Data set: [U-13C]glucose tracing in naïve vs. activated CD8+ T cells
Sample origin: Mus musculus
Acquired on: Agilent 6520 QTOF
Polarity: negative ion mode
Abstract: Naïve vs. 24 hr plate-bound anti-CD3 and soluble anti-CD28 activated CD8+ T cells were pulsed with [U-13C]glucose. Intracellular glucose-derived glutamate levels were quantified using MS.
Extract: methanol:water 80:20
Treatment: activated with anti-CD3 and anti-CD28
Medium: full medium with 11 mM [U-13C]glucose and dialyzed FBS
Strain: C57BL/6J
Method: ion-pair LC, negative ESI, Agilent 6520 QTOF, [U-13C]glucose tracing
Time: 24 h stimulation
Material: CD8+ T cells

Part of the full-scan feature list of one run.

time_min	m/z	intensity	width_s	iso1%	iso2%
5.49	160.842	4.2e3	11	-	-
5.49	615.373	3.0e3	2	-	-
5.49	612.363	2.5e3	2	-	-
5.49	112.016	1.2e3	3	-	-
5.49	608.350	1.2e3	2	-	-
5.49	614.370	4.5e3	2	-	-
5.49	613.366	2.7e3	2	-	-
5.49	620.388	2.3e3	2	-	-
5.49	619.378	1.8e3	3	-	-
5.49	611.360	1.5e3	2	-	-
5.49	610.353	1.5e3	2	-	-
5.49	676.265	1.2e3	1	-	-
5.49	155.009	1.7e3	6	-	-
5.50	460.176	4.4e3	2	28	-
5.50	619.289	3.6e3	2	38	-
5.50	462.182	2.4e3	2	49	-
5.50	464.192	1.4e3	2	36	27
5.51	308.067	1.5e3	1	-	-
5.51	588.334	1.2e3	1	-	-
5.52	113.990	2.2e3	6	-	-
5.52	273.095	1.2e3	3	-	-
5.53	272.092	2.4e3	3	-	-
5.53	309.073	1.4e3	2	-	-
5.53	308.072	1.7e3	2	-	-
5.54	134.047	1.8e3	4	-	-
5.54	588.357	4.7e3	2	30	-
5.54	586.351	4.1e3	2	53	-
5.54	574.311	3.9e3	2	33	10
5.54	584.345	2.9e3	2	-	-
5.54	585.347	1.8e3	2	-	-
5.54	582.338	1.5e3	2	-	-
5.54	583.345	1.3e3	2	-	-
5.55	174.840	1.4e3	10	-	-
5.55	583.336	1.2e3	3	-	-
5.56	201.803	1.7e3	12	-	-
5.56	163.019	1.4e3	2	-	-
5.56	172.843	1.4e3	10	-	-
5.61	338.693	2.4e3	2	-	-
5.66	966.144	2.1e3	6	-	-
5.66	264.760	1.3e3	8	-	-
5.67	1044.078	1.7e3	6	-	-
5.67	1190.949	1.4e3	5	-	-
5.67	744.341	2.1e3	6	-	-
5.67	815.279	2.0e3	6	-	-
5.67	188.917	1.7e3	13	-	-
5.67	340.727	1.5e3	6	-	-
5.67	774.317	1.4e3	9	-	-
5.67	786.305	4.1e3	6	-	-
5.67	968.140	1.9e3	6	-	-
5.67	741.344	1.5e3	6	-	-
5.67	1150.985	1.3e3	6	-	-
5.67	1114.016	1.3e3	6	-	-
5.67	414.644	1.2e3	5	-	-
5.68	1151.982	3.0e3	6	70	-
5.68	1012.107	2.6e3	7	-	-
5.68	700.380	2.2e3	6	-	-
5.68	1377.784	2.1e3	5	57	-
5.68	638.446	2.0e3	7	-	-
5.68	1078.047	1.9e3	6	-	-
5.68	1191.946	1.5e3	5	81	-
5.68	785.311	1.4e3	6	-	-
5.68	1264.885	1.3e3	5	-	-
5.68	1266.882	1.3e3	6	-	-
5.68	1300.849	1.2e3	6	-	-
5.68	817.275	3.9e3	6	-	-
5.68	412.630	3.7e3	8	-	-
5.68	626.445	2.9e3	7	-	-
5.68	850.248	2.6e3	6	-	-
5.68	564.522	1.9e3	6	-	-
5.68	490.596	1.9e3	8	-	-
5.68	745.339	1.7e3	6	71	48
5.68	1373.789	1.6e3	5	-	-
5.68	1157.976	1.6e3	5	-	-
5.68	862.246	1.5e3	8	-	-
5.68	1119.010	1.4e3	5	-	-
5.68	1449.719	1.2e3	6	60	-
5.68	1188.950	1.2e3	6	112	-
5.69	338.695	4.4e3	8	-	-
5.69	998.118	3.6e3	7	-	-
5.69	1305.846	3.1e3	7	21	66
5.69	1042.078	2.6e3	5	94	-
5.69	488.570	2.4e3	7	-	-
5.69	1233.910	2.4e3	5	-	-
5.69	743.341	2.3e3	6	-	-
5.69	1297.854	2.3e3	6	29	-
5.69	1040.081	2.1e3	6	-	-
5.69	742.342	1.9e3	6	-	-
5.69	1221.920	1.7e3	7	-	-
5.69	1045.077	1.5e3	5	-	-
5.69	818.275	4.1e3	6	-	-
5.69	819.274	3.8e3	6	72	54
5.69	186.919	3.7e3	15	-	-
5.69	1223.918	3.5e3	7	29	-
5.69	816.276	3.5e3	5	-	-
5.69	967.144	2.5e3	5	82	85
5.69	1116.014	2.3e3	5	89	64
5.69	1079.047	2.0e3	6	101	80
5.69	1379.781	2.0e3	5	38	73
5.69	1149.982	2.0e3	6	-	-
5.69	1115.015	1.8e3	5	-	-
5.69	936.175	1.6e3	6	-	-
5.69	188.828	1.4e3	7	-	-
5.69	1265.883	1.4e3	5	-	-
5.69	814.278	1.2e3	5	-	-
5.69	562.501	4.0e3	7	-	-
5.69	1299.851	3.8e3	6	-	-
5.69	1153.979	3.1e3	5	52	75
5.69	1041.079	2.2e3	5	-	-
5.69	1375.784	2.2e3	5	49	-
5.69	788.313	1.8e3	7	-	-
5.69	965.145	1.7e3	5	-	-
5.69	1039.081	1.6e3	5	-	-
5.69	1263.884	1.4e3	5	-	-
5.69	1235.917	1.3e3	6	-	-
5.69	1267.880	1.2e3	5	-	-
5.69	1014.117	1.2e3	8	-	-
5.69	924.183	1.2e3	7	-	-
5.70	781.307	4.6e3	6	-	-
5.70	926.180	3.5e3	6	40	-
5.70	860.239	3.2e3	6	-	-
5.70	712.374	2.7e3	8	-	-
5.70	114.894	1.8e3	8	-	-
5.70	1077.047	1.6e3	5	-	-
5.70	1451.720	1.4e3	6	69	-
5.70	1309.850	1.3e3	5	-	-
5.70	1009.120	1.2e3	5	-	-
5.72	316.727	1.5e3	3	-	-
5.72	195.813	1.3e3	2	-	-
5.72	195.811	1.5e3	2	-	-
5.73	197.809	1.8e3	2	-	-
5.74	193.028	1.6e3	3	-	-
5.75	490.600	3.2e3	1	-	-
5.75	268.796	2.5e3	2	-	-
5.75	416.667	2.1e3	2	-	-
5.75	488.589	2.0e3	2	-	-
5.76	854.214	3.5e3	1	-	-
5.76	702.356	3.2e3	1	-	-
5.76	714.379	2.7e3	1	-	-
5.76	1033.988	1.3e3	1	-	-
5.76	1237.893	1.2e3	2	-	-
5.77	342.724	4.6e3	1	-	-
5.77	262.758	4.0e3	1	-	-
5.77	490.588	4.0e3	1	-	-
5.77	1012.092	3.0e3	1	-	-
5.77	716.377	2.8e3	1	-	-
5.77	344.721	2.8e3	1	-	-
5.77	1227.869	2.3e3	1	-	-
5.77	494.583	2.3e3	1	-	-
5.77	638.444	2.3e3	2	-	-
5.77	965.994	1.8e3	1	-	-
5.77	957.964	1.6e3	1	-	-
5.77	1223.878	1.6e3	1	-	-
5.77	414.655	1.6e3	4	-	-
5.77	783.286	1.4e3	1	-	-
5.77	817.253	1.3e3	1	-	-
5.77	128.959	1.3e3	2	-	-
5.77	120.928	4.6e3	3	-	-
5.77	492.584	4.1e3	1	-	-
5.77	628.423	3.8e3	1	-	-
5.77	856.210	3.3e3	1	-	-
5.77	1014.098	2.5e3	1	-	-
5.77	718.374	1.9e3	1	-	-
5.77	866.238	1.8e3	1	-	-
5.77	779.286	1.3e3	1	-	-
5.79	1000.113	4.8e3	2	15	-
5.79	132.013	4.2e3	1	-	-
5.79	928.177	3.0e3	2	-	-
5.79	205.947	2.8e3	2	-	-
5.79	1303.846	2.2e3	2	-	-
5.79	1305.845	1.8e3	2	-	-
5.79	850.248	1.5e3	3	-	-
5.79	1297.852	1.4e3	2	-	-
5.79	743.341	1.2e3	2	-	-
5.79	1041.076	1.2e3	2	99	-
5.79	854.240	4.0e3	3	12	102
5.79	262.763	3.9e3	3	-	-
5.79	930.173	3.5e3	2	29	66
5.79	1225.913	3.2e3	2	-	-
5.79	1227.913	3.1e3	2	27	86
5.79	858.237	2.8e3	3	-	-
5.79	1299.847	2.4e3	2	19	106
5.79	926.177	2.3e3	1	-	-
5.79	818.275	2.3e3	2	73	65
5.79	998.118	2.3e3	2	-	-
5.79	1231.909	2.2e3	2	-	-
5.79	817.275	1.9e3	2	-	-
5.79	1223.915	1.9e3	2	-	-
5.79	816.277	1.7e3	1	-	-
5.79	934.171	1.5e3	2	-	-
5.79	1153.982	1.5e3	2	55	82
5.79	1151.981	1.3e3	2	61	-
5.79	966.137	1.3e3	2	84	87
5.80	710.367	3.6e3	3	-	-
5.80	852.243	3.3e3	3	-	-
5.80	776.311	3.1e3	3	24	-
5.80	636.432	3.0e3	3	-	-
5.80	552.510	2.8e3	3	-	-
5.80	626.445	1.5e3	2	-	-
5.80	478.575	4.7e3	3	-	-
5.80	702.375	4.0e3	3	-	-
5.80	338.694	2.9e3	2	-	-
5.80	412.628	2.8e3	3	-	-
5.80	562.497	2.1e3	2	-	-
5.82	318.724	1.7e3	4	-	-
5.82	314.728	1.3e3	3	-	-
5.83	316.727	2.0e3	5	-	-
5.83	92.928	4.5e3	4	-	-
5.86	168.024	1.8e3	3	-	-
5.87	241.096	1.3e3	2	-	-
5.88	134.865	1.6e3	3	-	-
5.88	192.054	1.3e3	4	-	-
5.90	134.867	2.1e3	2	-	-
5.90	201.802	1.6e3	6	-	-
5.91	179.056	1.2e3	3	-	-
5.92	164.835	3.5e3	5	-	-
5.92	193.026	2.3e3	6	-	-
5.92	132.868	1.9e3	6	-	-
5.92	195.032	1.2e3	7	-	-
5.93	215.032	4.8e3	3	9	43
5.93	956.974	2.4e3	3	-	-
5.93	226.979	2.6e3	6	-	-
5.93	1033.988	1.7e3	7	-	-
5.98	707.504	1.7e3	4	-	-
5.98	857.408	1.6e3	5	-	-
5.98	709.506	1.2e3	5	-	-
5.98	908.366	3.0e3	5	64	-
5.98	797.442	2.5e3	5	-	-
5.98	1318.086	2.2e3	4	42	-
5.98	973.324	1.8e3	4	-	-
5.98	741.491	1.4e3	5	-	-
5.98	1203.164	1.3e3	4	-	-
5.98	771.470	1.2e3	5	-	-
5.98	967.326	1.2e3	4	-	-
5.99	911.363	3.0e3	4	-	-
5.99	274.796	2.2e3	5	-	-
5.99	1144.203	2.2e3	4	-	-
5.99	450.705	2.1e3	2	-	-
5.99	1031.282	1.7e3	4	-	-
5.99	589.584	3.7e3	4	-	-
5.99	824.423	3.4e3	5	-	-
5.99	591.583	3.4e3	4	-	-
5.99	826.423	2.8e3	4	-	-
5.99	848.408	2.4e3	5	-	-
5.99	851.404	2.2e3	5	-	-
5.99	706.505	1.8e3	5	-	-
5.99	645.547	1.5e3	4	-	-
5.99	1208.165	1.3e3	4	-	-
5.99	906.368	1.3e3	4	-	-
5.99	677.524	4.2e3	4	-	-
5.99	766.462	4.1e3	4	-	-
5.99	566.601	3.6e3	5	-	-
5.99	764.464	3.5e3	4	-	-
5.99	881.386	2.7e3	4	-	-
5.99	976.323	2.4e3	5	-	-
5.99	742.485	2.4e3	4	-	-
5.99	1148.199	2.2e3	4	-	-
5.99	969.322	2.0e3	4	-	-
5.99	943.344	2.0e3	4	-	-
5.99	1085.243	1.6e3	3	-	-
5.99	1202.166	1.6e3	4	-	-
5.99	1262.124	1.5e3	4	85	-
5.99	1378.042	1.5e3	4	71	-
5.99	1174.183	1.4e3	4	-	-
5.99	1022.291	1.3e3	4	-	-
6.00	647.545	4.7e3	5	-	-
6.00	650.542	4.4e3	5	-	-
6.00	590.583	4.1e3	5	-	-
6.00	765.463	4.0e3	4	-	-
6.00	621.563	3.9e3	5	-	-
6.00	882.384	3.2e3	4	-	-
6.00	1086.244	3.1e3	4	-	-
6.00	592.584	2.6e3	4	-	-
6.00	614.570	2.5e3	4	22	-
6.00	214.839	2.5e3	5	-	-
6.00	940.345	2.4e3	4	91	-
6.00	998.304	2.3e3	4	96	-
6.00	1204.163	2.0e3	4	67	95
6.00	939.342	1.9e3	4	-	-
6.00	705.505	1.7e3	3	-	-
6.00	1380.037	1.6e3	4	-	-
6.00	1115.226	1.6e3	4	104	107
6.00	762.468	1.4e3	4	-	-
6.00	1150.203	1.4e3	4	50	-
6.00	945.345	1.3e3	5	-	-
6.00	974.319	4.1e3	4	-	-
6.00	966.327	3.7e3	5	-	-
6.00	883.382	3.1e3	4	87	-
6.00	508.647	2.9e3	5	-	-
6.00	1320.081	2.8e3	4	37	-
6.00	821.426	1.8e3	4	-	-
6.00	1002.305	1.8e3	4	61	-
6.00	708.503	1.8e3	5	-	-
6.00	1380.047	1.8e3	3	59	80
6.00	1145.201	1.7e3	4	-	-
6.00	997.306	1.7e3	4	-	-
6.00	1232.141	1.4e3	4	104	98
6.00	938.350	1.2e3	3	-	-
6.01	556.608	4.1e3	4	-	-
6.01	823.423	3.6e3	4	-	-
6.01	732.487	3.2e3	5	48	-
6.01	646.547	3.1e3	5	-	-
6.01	1024.287	3.0e3	4	29	-
6.01	942.342	2.7e3	4	-	-
6.01	588.586	2.5e3	4	-	-
6.01	739.479	2.5e3	2	-	-
6.01	1146.201	2.5e3	5	-	-
6.01	652.547	2.3e3	4	-	-
6.01	1324.078	2.3e3	4	-	-
6.01	763.465	2.3e3	4	-	-
6.01	1029.282	2.1e3	4	-	-
6.01	1057.263	2.0e3	4	97	93
6.01	1084.246	1.7e3	4	-	-
6.01	1118.222	1.6e3	4	-	-
6.01	1175.183	1.5e3	4	81	91
6.01	978.337	1.5e3	3	-	-
6.01	740.481	4.2e3	5	-	-
6.01	1322.080	3.5e3	4	-	-
6.01	767.461	3.4e3	4	72	55
6.01	1088.241	2.9e3	4	54	80
6.01	916.361	2.7e3	4	-	-
6.01	822.424	2.4e3	4	-	-
6.01	593.587	1.7e3	4	-	-
6.01	672.530	1.6e3	5	-	-
6.01	964.329	1.5e3	5	-	-
6.01	1438.000	1.5e3	4	74	94
6.01	1056.267	1.5e3	4	-	-
6.01	1142.207	1.3e3	4	92	-
6.01	788.452	1.3e3	4	-	-
6.01	858.402	3.4e3	5	-	-
6.01	825.422	3.1e3	4	-	-
6.01	390.716	3.1e3	5	-	-
6.01	885.382	2.1e3	4	87	51
6.01	827.423	2.0e3	5	-	-
6.01	681.526	1.9e3	5	-	-
6.01	944.344	1.9e3	4	-	-
6.01	880.387	1.7e3	5	-	-
6.01	1326.083	1.6e3	4	-	-
6.01	1235.141	1.5e3	4	74	68
6.01	938.342	1.4e3	1	-	-
6.01	1114.227	1.3e3	4	-	-
6.01	1316.088	1.2e3	4	-	-
6.02	651.543	3.5e3	5	-	-
6.02	623.569	1.9e3	4	-	-
6.02	594.592	1.5e3	4	-	-
6.02	1036.290	1.9e3	5	-	-
6.02	1092.244	1.5e3	4	56	-
6.02	770.469	1.4e3	5	-	-
6.02	595.594	1.4e3	4	-	-
6.03	684.536	2.7e3	5	29	-
6.03	918.367	1.7e3	5	39	-
6.03	828.428	1.4e3	5	-	-
6.03	570.631	4.6e3	5	-	-
6.03	628.590	3.6e3	5	-	-
6.03	626.581	3.5e3	5	-	-
6.03	802.456	3.4e3	5	-	-
6.03	686.546	2.6e3	5	-	-
6.03	860.415	2.2e3	5	-	-
6.03	690.544	2.2e3	2	-	-
6.03	978.331	1.8e3	3	-	-
6.03	744.500	1.7e3	5	-	-
6.03	1038.300	1.6e3	5	-	-
6.03	746.504	1.5e3	4	-	-
6.03	625.573	1.5e3	4	-	-
6.03	683.534	1.5e3	5	-	-
6.03	654.553	1.3e3	5	-	-
6.03	866.422	1.2e3	5	-	-
6.03	829.430	1.2e3	4	-	-
6.03	334.796	3.3e3	5	-	-
6.03	392.754	2.1e3	5	-	-
6.03	808.455	1.9e3	1	-	-
6.03	980.336	1.7e3	2	-	-
6.03	462.741	1.5e3	2	-	-
6.03	464.740	1.3e3	3	-	-
6.03	516.662	1.3e3	5	-	-
6.03	982.342	1.2e3	4	-	-
6.03	656.548	1.2e3	2	-	-
6.04	346.818	3.4e3	1	-	-
6.04	578.647	2.7e3	1	-	-
6.04	404.777	2.6e3	1	-	-
6.04	160.915	2.1e3	2	-	-
6.04	86.985	2.1e3	1	-	-
6.04	222.868	1.9e3	1	-	-
6.04	348.816	1.8e3	1	-	-
6.04	406.775	1.7e3	1	-	-
6.04	282.822	1.4e3	1	-	-
6.04	354.849	4.4e3	1	-	-
6.04	356.846	3.9e3	1	-	-
6.04	482.790	3.4e3	1	-	-
6.04	472.764	2.7e3	1	-	-
6.04	290.857	2.5e3	1	-	-
6.04	480.795	2.5e3	1	-	-
6.04	162.913	1.3e3	2	-	-
6.05	366.874	4.6e3	1	-	-
6.05	560.807	3.8e3	1	-	-
6.05	490.823	3.8e3	1	-	-
6.05	618.765	3.7e3	1	-	-
6.05	422.836	3.4e3	1	-	-
6.05	492.821	3.4e3	1	-	-
6.05	424.834	3.2e3	1	-	-
6.05	550.779	2.8e3	1	-	-
